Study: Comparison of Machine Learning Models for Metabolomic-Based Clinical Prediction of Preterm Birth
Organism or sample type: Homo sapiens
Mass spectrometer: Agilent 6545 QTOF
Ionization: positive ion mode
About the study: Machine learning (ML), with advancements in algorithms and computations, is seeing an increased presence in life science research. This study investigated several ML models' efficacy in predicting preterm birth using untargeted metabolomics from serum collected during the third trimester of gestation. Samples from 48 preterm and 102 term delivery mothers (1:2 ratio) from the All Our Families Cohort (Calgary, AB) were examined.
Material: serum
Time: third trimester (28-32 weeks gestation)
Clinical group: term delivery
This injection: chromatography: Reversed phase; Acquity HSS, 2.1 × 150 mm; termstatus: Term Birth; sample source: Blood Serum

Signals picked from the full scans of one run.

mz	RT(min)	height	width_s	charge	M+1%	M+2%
319.161	3.19	3.2e3	16	-	-	-
277.123	3.19	5.7e2	9	-	-	-
271.200	3.19	5.1e2	2	-	-	-
168.100	3.20	6.7e2	7	-	-	-
242.100	3.20	6.2e2	7	-	-	-
247.114	3.20	5.8e2	6	-	-	-
146.118	3.21	9.1e2	5	-	-	-
287.109	3.21	8.3e2	5	-	-	-
176.128	3.21	7.9e2	5	-	-	-
193.084	3.21	5.2e2	4	-	-	-
185.128	3.21	2.3e3	4	-	-	-
100.112	3.21	4.9e2	5	-	-	-
380.253	3.23	9.3e2	4	-	-	-
142.976	3.23	9.6e2	47	-	-	-
186.956	3.23	5.7e2	83	-	-	-
137.058	3.24	5.0e2	6	-	-	-
152.070	3.24	1.5e3	4	-	-	-
115.075	3.24	5.7e2	3	-	-	-
261.121	3.25	3.1e3	13	1	13	-
208.094	3.25	2.3e3	10	-	-	-
215.089	3.26	2.5e3	4	-	-	-
268.115	3.26	2.0e3	9	-	-	-
174.052	3.26	1.6e3	3	-	-	-
237.084	3.26	1.2e3	3	-	-	-
214.143	3.26	6.2e2	4	-	-	-
283.164	3.26	1.2e3	11	-	-	-
276.143	3.26	7.2e2	4	-	-	-
196.094	3.26	6.3e2	13	-	-	-
492.156	3.26	5.6e2	4	-	-	-
165.112	3.27	8.2e2	3	-	-	-
323.156	3.27	2.4e3	11	-	-	-
164.068	3.27	7.4e2	7	-	-	-
222.143	3.27	6.9e2	3	-	-	-
303.140	3.28	2.0e3	4	-	-	-
244.128	3.28	1.4e3	3	-	-	-
220.146	3.28	1.4e3	4	-	-	-
491.655	3.28	1.1e3	3	-	-	-
472.682	3.28	5.9e2	3	-	-	-
211.093	3.28	1.9e3	15	-	-	-
140.107	3.28	1.8e3	4	-	-	-
335.156	3.28	1.1e3	5	-	-	-
185.114	3.29	1.5e3	3	-	-	-
250.104	3.30	1.2e3	4	-	-	-
191.092	3.31	9.2e2	4	-	-	-
222.112	3.31	5.8e2	7	-	-	-
181.083	3.32	3.1e3	5	-	-	-
209.078	3.32	2.3e3	5	-	-	-
187.076	3.32	6.4e2	3	-	-	-
243.083	3.33	3.6e3	6	1	10	-
197.128	3.33	7.2e2	3	-	-	-
243.120	3.33	6.6e2	7	-	-	-
180.101	3.33	5.0e2	7	-	-	-
195.074	3.34	2.7e3	4	-	-	-
225.073	3.34	2.0e3	5	-	-	-
199.058	3.34	1.3e3	9	-	-	-
195.112	3.34	5.5e2	3	-	-	-
582.297	3.34	1.2e3	5	1	26	-
61.007	3.35	1.1e3	49	-	-	-
542.293	3.36	3.1e3	3	1	21	-
247.048	3.36	1.8e3	4	-	-	-
167.997	3.36	8.4e2	3	-	-	-
228.124	3.36	8.0e2	2	-	-	-
289.124	3.36	5.8e2	6	-	-	-
349.138	3.36	5.6e2	7	-	-	-
110.009	3.36	5.3e2	139	-	-	-
127.075	3.36	3.6e3	4	-	-	-
277.115	3.36	1.0e3	7	-	-	-
275.084	3.36	5.4e2	2	-	-	-
171.099	3.37	1.2e3	3	-	-	-
267.131	3.37	7.9e2	4	-	-	-
109.064	3.37	7.0e2	4	-	-	-
167.068	3.37	6.7e2	4	-	-	-
432.209	3.37	2.5e3	4	-	-	-
351.151	3.37	1.2e3	6	-	-	-
260.149	3.37	7.3e2	5	-	-	-
367.182	3.38	2.0e3	8	1	17	-
521.333	3.38	1.4e3	3	1	24	35
163.034	3.38	1.2e3	4	-	-	-
334.173	3.38	9.8e2	3	-	-	-
184.096	3.38	1.5e3	3	-	-	-
425.187	3.38	1.3e3	2	-	-	-
170.081	3.38	6.6e2	3	-	-	-
202.107	3.39	9.7e2	4	-	-	-
228.129	3.39	6.8e2	2	-	-	-
120.531	3.39	5.8e2	4	-	-	-
321.141	3.39	3.3e3	3	1	14	-
437.310	3.39	8.1e2	3	-	-	-
395.177	3.39	7.5e2	5	-	-	-
328.138	3.39	6.5e2	3	-	-	-
211.144	3.39	6.5e2	3	-	-	-
316.162	3.39	5.7e2	6	-	-	-
225.122	3.40	1.7e3	4	-	-	-
299.159	3.40	1.4e3	3	-	-	-
178.083	3.40	2.9e3	8	-	-	-
120.081	3.40	1.6e3	4	-	-	-
249.156	3.40	8.1e2	3	-	-	-
267.169	3.40	6.7e2	3	-	-	-
139.086	3.40	5.7e2	2	-	-	-
139.051	3.41	2.4e3	3	-	-	-
187.088	3.41	2.1e3	3	-	-	-
358.182	3.41	5.1e2	3	-	-	-
323.100	3.42	1.4e3	3	-	-	-
256.175	3.42	8.9e2	3	-	-	-
223.144	3.42	1.2e3	4	-	-	-
253.154	3.42	5.4e2	8	-	-	-
89.060	3.42	5.2e2	4	-	-	-
87.028	3.43	1.2e3	3	-	-	-
111.044	3.43	1.1e3	3	-	-	-
133.051	3.43	9.6e2	3	-	-	-
107.542	3.43	8.4e2	4	-	-	-
73.065	3.43	7.3e2	3	-	-	-
145.017	3.43	5.6e2	3	-	-	-
219.053	3.43	1.9e3	4	-	-	-
173.018	3.43	9.2e2	3	-	-	-
144.102	3.43	7.4e2	3	-	-	-
294.147	3.43	7.1e2	7	-	-	-
180.063	3.43	7.0e2	6	-	-	-
167.002	3.44	9.3e2	3	-	-	-
548.378	3.44	8.1e2	9	-	-	-
151.039	3.44	6.9e2	4	-	-	-
241.154	3.44	7.9e2	4	-	-	-
346.173	3.44	7.4e2	6	-	-	-
106.004	3.44	5.0e2	125	-	-	-
203.054	3.45	1.6e3	5	-	-	-
117.102	3.45	1.1e3	4	-	-	-
693.365	3.45	8.7e2	3	-	-	-
379.182	3.46	1.6e3	4	-	-	-
257.099	3.47	2.2e3	7	1	13	-
142.065	3.47	1.3e3	4	-	-	-
200.128	3.47	9.6e2	3	-	-	-
406.193	3.47	6.4e2	3	-	-	-
409.187	3.47	3.0e3	3	1	22	-
130.065	3.47	2.7e3	4	1	11	-
143.072	3.47	2.0e3	4	-	-	-
249.060	3.47	1.7e3	5	-	-	-
617.313	3.47	1.5e3	12	1	33	-
302.146	3.47	1.2e3	3	-	-	-
160.076	3.47	1.1e3	4	-	-	-
270.094	3.47	1.0e3	3	-	-	-
289.049	3.47	8.8e2	4	-	-	-
335.090	3.47	8.4e2	5	-	-	-
635.323	3.47	8.4e2	3	-	-	-
447.132	3.47	6.4e2	3	-	-	-
531.277	3.47	5.3e2	5	-	-	-
520.261	3.47	5.0e2	12	-	-	-
209.078	3.48	2.8e3	4	-	-	-
117.057	3.48	1.2e3	4	-	-	-
507.249	3.48	8.3e2	4	-	-	-
115.054	3.48	7.0e2	4	-	-	-
420.209	3.48	6.7e2	4	-	-	-
596.312	3.48	5.1e2	3	-	-	-
168.050	3.48	5.1e2	4	-	-	-
494.245	3.48	4.9e2	3	-	-	-
431.225	3.48	2.3e3	3	-	-	-
238.106	3.48	8.2e2	5	-	-	-
91.054	3.48	7.5e2	4	-	-	-
122.025	3.48	7.4e2	5	-	-	-
216.594	3.48	5.2e2	12	-	-	-
301.125	3.49	2.5e3	5	1	21	-
515.282	3.49	2.3e3	3	1	25	-
256.115	3.49	8.0e2	5	-	-	-
464.235	3.50	1.5e3	4	1	28	-
462.219	3.50	7.1e2	9	-	-	-
237.109	3.50	5.1e2	10	-	-	-
200.090	3.50	1.0e3	5	-	-	-
297.092	3.50	5.7e2	6	-	-	-
161.065	3.50	5.0e2	4	-	-	-
183.099	3.51	3.4e3	4	1	11	-
289.125	3.51	1.2e3	4	-	-	-
269.098	3.51	1.0e3	4	-	-	-
299.113	3.51	7.6e2	3	-	-	-
240.122	3.52	1.1e3	4	-	-	-
321.149	3.52	6.9e2	6	-	-	-
172.052	3.52	7.5e2	3	-	-	-
144.102	3.52	5.6e2	3	-	-	-
236.128	3.53	2.2e3	4	1	18	-
185.114	3.53	2.1e3	3	-	-	-
193.084	3.53	1.5e3	4	-	-	-
217.097	3.53	3.6e3	4	1	12	-
237.159	3.53	2.2e3	4	1	17	-
233.063	3.53	9.6e2	3	-	-	-
258.187	3.53	9.3e2	3	-	-	-
281.112	3.53	7.5e2	4	-	-	-
189.123	3.53	6.9e2	4	-	-	-
255.132	3.53	5.8e2	5	-	-	-
166.084	3.54	3.4e3	4	-	-	-
173.107	3.54	6.1e2	3	-	-	-
397.304	3.54	2.3e3	3	1	20	-
284.160	3.54	8.8e2	4	-	-	-
253.154	3.54	5.7e2	4	-	-	-
241.104	3.55	3.4e3	6	1	11	-
167.067	3.55	1.9e3	5	-	-	-
291.133	3.55	7.0e2	5	-	-	-
419.232	3.55	6.8e2	6	-	-	-
271.114	3.56	2.3e3	4	1	13	-
337.172	3.56	1.4e3	5	1	18	-
197.128	3.56	1.4e3	5	-	-	-
224.591	3.56	6.7e2	7	-	-	-
388.182	3.57	7.4e2	5	-	-	-
95.049	3.57	6.4e2	3	-	-	-
